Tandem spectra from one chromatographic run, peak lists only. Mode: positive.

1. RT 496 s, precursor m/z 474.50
strong (>30%): 341.0183 445.1209 429.0923 221.0876 446.1222 147.0659 453.2169 430.0931 369.1265 462.1563 207.0343 447.1339 343.0195 463.1540
medium (5-30%): 459.1732 281.0500 460.1866 467.2258 342.0197 295.1031 393.1976 459.2905

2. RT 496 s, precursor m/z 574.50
strong (>30%): 564.3552 547.3303
medium (5-30%): 569.3130 565.3674 548.3398 133.0841 177.1131 555.2433 560.3290 565.2855 517.2759 570.3118 89.0587 557.2538 288.1978 566.3553 538.1692 571.2847 549.3376
weak (<5%): 556.2402 543.3033 251.0973

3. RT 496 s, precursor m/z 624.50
strong (>30%): 610.1825 604.3494 605.3201 609.3098 611.1857 587.3280 355.0735 612.1697
medium (5-30%): 606.3317 610.3074 281.0544 588.3313 221.0867 357.0734 618.3165 356.0742 429.2113 613.1985 615.2697 266.9984 611.3246 400.9823

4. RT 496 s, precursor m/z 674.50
strong (>30%): 659.3303 653.3490 669.3199 665.3875 431.0981 429.0853 341.0207 668.3415 355.0693 658.2965
medium (5-30%): 430.0927 579.3063 667.3353 658.3537 662.3513 652.3372 578.7694 660.2731 296.1112 442.2582

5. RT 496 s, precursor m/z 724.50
strong (>30%): 702.3612 703.0284 702.6976 703.3604 716.3647 715.3690 703.6970
medium (5-30%): 716.0281 709.3333 705.1661 707.3691 716.7045 710.3610 701.3405 706.8734 705.3611 708.3622 719.1703 717.0443 710.0204 714.1536 708.0905

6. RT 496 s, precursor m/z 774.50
strong (>30%): 759.8748 759.3746 770.3565 705.8434 770.8614 760.3728 714.8450 706.3449 715.3546 706.8417
medium (5-30%): 658.3066 759.2123 649.2980 771.3631 649.8073 760.8726 290.1720 86.0965 756.3821 771.8687 757.3694 751.3704

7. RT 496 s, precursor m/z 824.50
strong (>30%): 717.3392 804.3769 804.8687 821.0849 588.3147 517.2761 821.3261 718.3531 819.3992 288.2032 807.8603 817.3824 811.3392 808.3133 821.4262 821.9322 800.8660 816.2939 692.2616 808.8298 811.4929 801.3364

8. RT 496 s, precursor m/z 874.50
strong (>30%): 853.8665 854.3689 870.4144 870.9097 854.8746 855.3775 864.8713 865.8408 871.4157 872.8459 865.3809
medium (5-30%): 869.4537 856.8821 857.3854 846.7010 863.7715 870.1255 868.4655 855.7843 867.8654 858.8736 862.3854

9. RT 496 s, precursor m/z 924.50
strong (>30%): 906.9376 907.4371 907.9409
medium (5-30%): 908.4431 917.9293 918.4285 921.4404 920.9371 918.9293 919.4218 908.9424 916.4068 841.3822 921.9470 920.4108
weak (<5%): 909.4457 432.2158 919.9222 561.2606 902.4637 915.9143 897.9345

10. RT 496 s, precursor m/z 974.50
strong (>30%): 962.9592 963.4556 963.9695 956.3889 964.4717 957.4359 969.8792 953.4235 959.8994 955.8769 972.4764 974.5084 951.9123 955.4638 961.1758
medium (5-30%): 964.3765 967.0244 964.8445 958.4426 970.3745 962.5038 964.7795

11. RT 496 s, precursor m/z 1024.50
strong (>30%): 1004.5120 1012.4954 1005.9922 1005.4783 1017.9893 1017.4603 1012.0110 1022.4783 1013.0319 1008.4412 1019.9837 1013.4831 1003.3893 1015.5184 1002.4713 1011.4735 1003.9410 1009.4702 1007.4698 1001.4938 1016.4530 1013.9324

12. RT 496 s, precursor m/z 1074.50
strong (>30%): 1063.4640 1053.5389 1054.0321 1061.4381 1053.7902 1069.4554 1052.0065 1064.8845 1066.5038 1053.0331 1051.4832 1052.4747 1070.8394 1068.9957 1054.4818 1054.9978 1051.0917 1059.8501 1058.0532 1064.0205 1062.4532 1071.3752

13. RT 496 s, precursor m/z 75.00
strong (>30%): 59.0501
medium (5-30%): 61.0376 69.0423 60.0824 55.0533 56.0484 58.0642 53.0026 57.0576 60.0469
weak (<5%): 72.0817 53.0383 72.0431 70.0623

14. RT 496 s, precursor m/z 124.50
strong (>30%): 118.0875 58.0664 59.0495
medium (5-30%): 59.0729 65.0393 119.0916 77.0387 73.0641 70.0653 72.0814 114.0908 121.0347 107.0837 104.1068 80.0522 58.0302 84.0459 91.0539 116.0707 83.0555 95.0537 121.1053

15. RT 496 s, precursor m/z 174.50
strong (>30%): 86.0966 162.1125 149.0242 132.1044 84.0797 130.0874 171.1066 143.1190 128.1072 135.0441 146.0578 163.0372 70.0651
medium (5-30%): 129.0691 128.0480 133.0648 135.1041 150.0265 156.0975 165.0812 91.0526 105.0702

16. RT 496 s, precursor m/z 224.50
strong (>30%): 149.0244 205.1593 165.0568 159.0664 93.0709 220.1832 203.0579 91.0543
medium (5-30%): 219.1758 105.0725 177.1283 217.1084 207.1767 133.1007 214.0936 145.1021 158.0272 208.1349 221.1731 214.1757 203.1511 160.0780

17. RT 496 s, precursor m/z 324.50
strong (>30%): 319.1636 301.1461 133.0883 317.1147 307.0878 311.2023 309.2050 297.1459 197.9312 112.8953 191.0844 291.1140 314.1844 315.0986 302.1391 321.1293 98.9853 273.1359 317.1580 215.0271 307.1116 319.1121

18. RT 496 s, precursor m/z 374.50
strong (>30%): 149.0248 371.1082 355.0721 355.2366 365.1609 369.2144 371.2257 361.1479 352.1845 372.2631 267.0010 112.8978 370.2215 177.1112 351.1885 73.0477
medium (5-30%): 203.0554 341.0945 133.0871 268.9995 356.0829 199.9272

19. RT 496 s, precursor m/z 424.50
strong (>30%): 409.1845 255.0654 407.1735 415.2621 416.2512 410.1304 412.2166 413.2665 133.0835 114.8962 421.1634 419.2298 365.1891 341.0242 405.1768 399.2377 221.0833 147.0657 112.8954 403.1827 402.2549 149.0245

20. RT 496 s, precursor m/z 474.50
strong (>30%): 341.0161 445.1164 429.0893 446.1165 467.2107 453.2036 430.0883 447.1211 221.0840 369.1233
medium (5-30%): 207.0318 295.1042 343.0183 463.2537 147.0638 281.0456 342.0227 460.2554 468.2082 431.0902 459.2719 448.1234

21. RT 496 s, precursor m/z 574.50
strong (>30%): 564.3640 547.3331
medium (5-30%): 565.3591 569.3164 133.0869 548.3333 555.2503 566.3729 371.1148 89.0612 569.2213 560.3273 177.1151
weak (<5%): 565.2928 309.1893 543.2894 568.1874 557.2686 553.2419 556.2538 564.2491 517.2764

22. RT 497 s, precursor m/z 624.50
strong (>30%): 610.1833 604.3544 605.3204 587.3264 609.3038 355.0705 611.1815 612.1806
medium (5-30%): 613.1872 615.2916 357.0688 601.2721 221.0869 356.0690 620.2900 588.3260 606.3242 281.0526 614.1913 619.3166 518.2634 610.3139

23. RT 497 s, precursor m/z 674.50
strong (>30%): 669.2981 659.3163 668.3411 668.8400 660.2776 654.2343 429.0951 666.3002 670.9941 672.3303 667.3358 662.3255 655.2909
medium (5-30%): 653.3423 355.0720 341.0232 660.7979 538.5806

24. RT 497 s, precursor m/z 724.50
strong (>30%): 703.3543 702.6938 702.3646 703.0308 716.3745 715.3517 704.3528 716.7145 703.7921 706.8900 718.3725 714.8639 710.3706 701.6649
medium (5-30%): 708.3616 716.0287 705.8297 711.3303 709.3198 707.3770 705.1211 707.8114

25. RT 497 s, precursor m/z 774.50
strong (>30%): 759.3732 770.3591 759.8745 770.8646 706.3478 705.8484 715.3546 658.3011 760.3812 771.3582 86.0962 649.2987
medium (5-30%): 203.1380 714.8418 438.1974 571.2336 355.1581 771.8661 760.2169 201.1231 750.3696 649.8095

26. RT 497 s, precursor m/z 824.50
strong (>30%): 588.3114 804.3760 819.3967 717.3504 803.3476 821.4073 804.8583 817.3593 809.3297 820.7672 718.3315 458.1890 819.3361 805.3843 692.2883 518.2720 288.2029 802.3826 674.2719 808.3278 807.4204 811.8128

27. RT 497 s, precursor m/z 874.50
strong (>30%): 853.8710 854.3788 870.9187 870.4179 871.4156 854.8777
medium (5-30%): 865.3438 869.7710 864.8541 855.4233 869.4601 854.7964 857.3814 851.1350 859.3848 871.6110 856.8392 855.8905 872.7245 852.1133 841.0767 855.7974

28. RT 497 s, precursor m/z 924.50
strong (>30%): 907.4357 906.9346 907.9349 918.4216 908.4348 917.9228
medium (5-30%): 918.9200 921.4379 908.9363 920.9277 921.9409 919.4359 432.2096 561.2508 841.8865 911.9379 912.4626 909.4358
weak (<5%): 841.3873 842.3769 922.4440 919.9297

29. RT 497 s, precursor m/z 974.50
strong (>30%): 957.4156 962.9747 957.9113 955.8826 958.9065 968.4040 968.9117 959.9106 965.3918 969.8915 967.8913 963.4745 959.4061 958.4223 954.4743 956.8751 965.9007 963.1514 951.4172 971.9341 963.9814 967.3738

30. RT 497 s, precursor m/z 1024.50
strong (>30%): 1004.9655 1007.4405 1020.9845 1020.8205 1015.4941 1012.0035 1020.5012 1010.0293 1019.4755 1012.5327 1022.9755 1003.9603 1005.4752 1017.4818 1013.4754 1021.8254 1010.3045 1007.8774 1013.0053 1005.9984 1016.5058 1019.2869

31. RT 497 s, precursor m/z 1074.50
strong (>30%): 1054.9943 1062.5331 1071.4843 1063.5215 1062.0074 1059.6047 1074.4998 1070.0507 1064.4823 1057.5061 1071.9879 1052.0076 1053.5155 1068.3125 1062.7991 1052.2207 1065.8076 1062.9761 1060.1237 1058.3151 1051.4305 924.2333

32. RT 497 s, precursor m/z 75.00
strong (>30%): 59.0484
medium (5-30%): 69.0416 61.0372 53.0009 53.0380 60.0432
weak (<5%): 70.0618 60.0601 58.0656 60.0794 50.0196 72.0753

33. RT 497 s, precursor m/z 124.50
strong (>30%): 118.0870 58.0651
medium (5-30%): 59.0505 59.0720 65.0381 70.0651 72.0819 119.0916 79.0556 121.0330 77.0379 109.0096
weak (<5%): 84.0454 55.0553 73.0663 120.0831 91.0562 71.0511 61.0674 107.0680 67.0539 93.0686

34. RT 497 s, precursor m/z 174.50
strong (>30%): 162.1117 86.0958 135.0421 149.0230 132.1004 163.0445
medium (5-30%): 84.0802 143.1158 128.1055 70.0630 170.0933 105.0689 91.0528 118.0849 159.0647 142.0705 133.0630 163.1148 157.0961 77.0384 128.0544 84.9595

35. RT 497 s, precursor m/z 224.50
strong (>30%): 205.1561 149.0206 165.0555 203.0514 159.0675 93.0696 219.1716
medium (5-30%): 111.1154 121.0641 129.0703 69.0680 217.1041 79.0530 177.0584 155.0696 121.0271 220.1781 203.1425 135.1147 119.0484 206.1662 211.1437

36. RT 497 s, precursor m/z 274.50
strong (>30%): 149.0244
medium (5-30%): 258.1136 150.0290 104.1058 205.0842 221.0193
weak (<5%): 121.0292 124.9991 86.0967 259.1143 146.0665 262.1323 57.0690 233.1963 184.0733 225.0399 119.0850 267.1208 221.0968 271.2726

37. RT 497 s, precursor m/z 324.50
strong (>30%): 301.1419 302.1433 311.2062 133.0871 273.1308 315.1376 309.2097 321.1481 317.1035 301.1805 295.2705 319.1691 313.1907 308.1825 223.0690 112.8995 191.0931 305.1723 89.0589 140.0698 59.0596 274.1347

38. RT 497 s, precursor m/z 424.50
strong (>30%): 255.0634 409.1802 185.1173 407.1591 221.0828 133.0851 112.8966 415.2572 89.0590 385.2172 342.0161 406.1759 420.2150 410.1255 399.2181 411.2162 365.1691 207.0325 269.0741 416.2468 412.2119 405.1562

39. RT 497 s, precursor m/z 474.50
strong (>30%): 445.1207 341.0181 429.0827 446.1185 147.0626 221.0828 342.0190
medium (5-30%): 447.1164 453.2035 430.0878 281.0488 369.1236 467.2160 207.0299 343.0151 431.0851 73.0452 460.1696 469.2150 295.1062 459.2711 459.1679

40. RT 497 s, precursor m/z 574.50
strong (>30%): 564.3640 547.3321 565.3680
medium (5-30%): 569.3110 133.0865 548.3398 177.1145 555.2497 572.2717 566.3698 543.3063 570.3203 89.0601 552.2157 288.2050 560.3381 567.1966
weak (<5%): 553.2623 565.2866 569.2073 309.1907 563.3298

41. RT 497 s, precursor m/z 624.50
strong (>30%): 610.1824 604.3510 605.3304 355.0667 611.1843 609.3112 587.3193 612.1746
medium (5-30%): 606.3359 356.0714 620.2668 588.3205 615.2992 613.1827 221.0816 622.2797 602.2787 266.9958 281.0508 616.2847 369.1794 361.1442

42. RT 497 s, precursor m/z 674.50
strong (>30%): 659.3290 429.0872 668.3320 658.5897 666.3981 430.0960 355.0753 669.3270 341.0193 668.8483 670.3331 221.0898 662.3271 659.9241 671.3417 431.0818 652.2751 665.3624
medium (5-30%): 660.3080 579.7673 669.6447

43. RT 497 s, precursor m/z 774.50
strong (>30%): 759.3665 759.8699 770.3634 705.8436 770.8577 714.8376 706.3410 760.3682
medium (5-30%): 715.3381 771.3702 758.2252 658.3039 715.8466 759.2226 649.3110 649.8039 753.3632 203.1391 706.8445 760.8752 751.8716 659.3206

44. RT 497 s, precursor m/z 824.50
strong (>30%): 717.3567 804.3707 804.8756 805.3744 718.3366 588.3142 819.4030 807.3684 815.4133 800.8073 820.3922 801.8034 822.4141 817.3763 821.1092 518.2752 807.8613
medium (5-30%): 816.9102 818.3610 458.1937 809.3203 820.4520

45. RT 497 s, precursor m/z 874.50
strong (>30%): 853.8777 870.4173 854.3776 854.8731 870.9167
medium (5-30%): 865.3612 864.8480 855.3950 868.4664 856.8672 871.4141 860.3665 865.8762 869.1305 861.4235 861.1229 868.8066 872.8188 869.4616 857.4342 855.7821 862.0598

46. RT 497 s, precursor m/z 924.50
strong (>30%): 906.9302 907.4328 907.9354
medium (5-30%): 917.9191 918.4269 908.4319 918.9210 920.9527 921.4348 908.9305 921.9395 919.4239
weak (<5%): 561.2438 432.2048 909.4250 913.8263 841.8876 922.4268 919.9219 841.3707 821.4034 916.4103

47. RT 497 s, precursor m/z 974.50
strong (>30%): 957.9112 968.4051 957.4102 968.9080 958.4279 965.8921 961.4362 969.9136 960.4094 965.3907 963.9647 966.8904 963.4694 958.9078 956.3785 969.3811 951.4561
medium (5-30%): 971.9313 966.3925 956.8793 972.3884 967.3869

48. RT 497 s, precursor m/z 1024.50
strong (>30%): 1005.0259 1014.8423 1009.4680 1008.9713 1009.8701 1007.4520 1002.4858 1020.5014 1012.0057 1018.2376 1003.8788 1021.5215 1010.8458 1005.2856 1011.5242 1015.5075 1022.4965 1004.4523 1008.4851 1006.2608 1019.9662 1024.4978

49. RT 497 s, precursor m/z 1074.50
strong (>30%): 1063.5441 1069.0334 1071.4966 1053.0223 1069.5176 1055.5448 1062.5404 1052.5447 1056.5416 1051.3014 1054.0662 1064.4940 1056.8174 1062.4727 1061.2567 1064.5413 1053.5287 1062.9950 1065.8391 1052.3549 1054.8069 1059.5093

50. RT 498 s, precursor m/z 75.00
strong (>30%): 59.0486
medium (5-30%): 69.0432 61.0304 53.0014 60.0432 60.0807 58.0606 72.0781
weak (<5%): 51.0227 55.0538 70.0653 65.0353

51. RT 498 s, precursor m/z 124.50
strong (>30%): 118.0859 58.0655
medium (5-30%): 59.0722 59.0501 65.0392 70.0651 119.0888 121.0274 104.1109 79.0582 93.0517 77.0380 117.0598 84.0442 72.0791
weak (<5%): 114.0923 122.0330 91.0554 56.0486 55.0545 120.0508 61.0363

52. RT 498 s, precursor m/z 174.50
strong (>30%): 86.0962 149.0211 84.0798 162.1093 91.0528 135.0434 70.0634 132.1008 143.1183 107.0482
medium (5-30%): 130.0874 128.1058 157.0907 171.1064 105.0668 136.0399 73.0638 146.0633 156.0929 84.9571 117.0656 118.0849

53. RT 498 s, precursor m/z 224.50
strong (>30%): 149.0230 205.1589 203.0514 217.1085 220.1778 159.0664 93.0697 91.0551
medium (5-30%): 129.0686 165.0543 222.1092 219.1760 209.1493 177.1242 161.0927 77.0386 211.1191 158.0287 141.0019 219.0342 119.0876 133.1005

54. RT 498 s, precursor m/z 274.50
strong (>30%): 149.0239
medium (5-30%): 150.0267 258.1082 205.0850 104.1059
weak (<5%): 121.0293 259.1086 124.9993 221.0182 270.2851 57.0693 201.0461 133.0931 255.1658 236.9935

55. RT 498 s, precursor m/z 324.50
strong (>30%): 227.1208 315.1324 301.1434 319.1653 112.8966 311.1334 303.1875 321.1329 307.1007 197.9314 317.1208 283.1773 291.1840 311.2105 133.0925 203.0530 111.1152 98.9856 59.0604 174.9922
medium (5-30%): 273.1245 306.1826

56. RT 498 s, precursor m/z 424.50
strong (>30%): 409.1857 415.2513 399.2496 407.1706 255.0663 410.1210 295.1037 421.1379 389.1703 207.0313 405.1722 416.2480 413.1764 421.2127 175.0954 341.0154 133.0843
medium (5-30%): 419.2245 221.0877 385.2484 411.2379 89.0591

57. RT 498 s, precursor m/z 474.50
strong (>30%): 445.1196 341.0180 429.0873 369.1221 430.0890 147.0659 221.0820 446.1265 447.1132 343.0156 453.2050 207.0344 295.1021
medium (5-30%): 448.1117 342.0179 431.0858 463.2606 451.2039 459.1689 281.0516 462.1451 452.1942

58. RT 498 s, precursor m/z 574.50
strong (>30%): 564.3581 547.3306 565.3608
medium (5-30%): 548.3420 569.3145 133.0865 570.3069 177.1134 555.2078 560.3229 553.2538 543.3000 566.3673 562.3348 561.3306 551.2308 517.2894
weak (<5%): 556.1799 550.3270 89.0592 560.1802 558.2900

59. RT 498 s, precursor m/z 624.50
strong (>30%): 610.1816 604.3531 605.3205 355.0684 611.1962 609.3145 587.3188 612.1842
medium (5-30%): 588.3345 606.3221 356.0687 618.3254 357.0690 221.0872 615.3020 613.1846 457.2410 517.2714 621.3759 618.9688 281.0453 615.1848

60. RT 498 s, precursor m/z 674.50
strong (>30%): 669.3240 659.3259 668.3484 660.3345 429.0979 655.3224 671.2976 355.0749 645.3231 653.3106 341.0171 665.3943 430.1023 651.2681 654.3223 653.5907
medium (5-30%): 549.2587 672.3484 112.8954 342.0162 661.3033 588.3137

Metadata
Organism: Homo sapiens
Acquired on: TripleTOF 5600+
Sample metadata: clinical group: NASH without carcinoma; method: SWATH positive mode; material: serum
Study: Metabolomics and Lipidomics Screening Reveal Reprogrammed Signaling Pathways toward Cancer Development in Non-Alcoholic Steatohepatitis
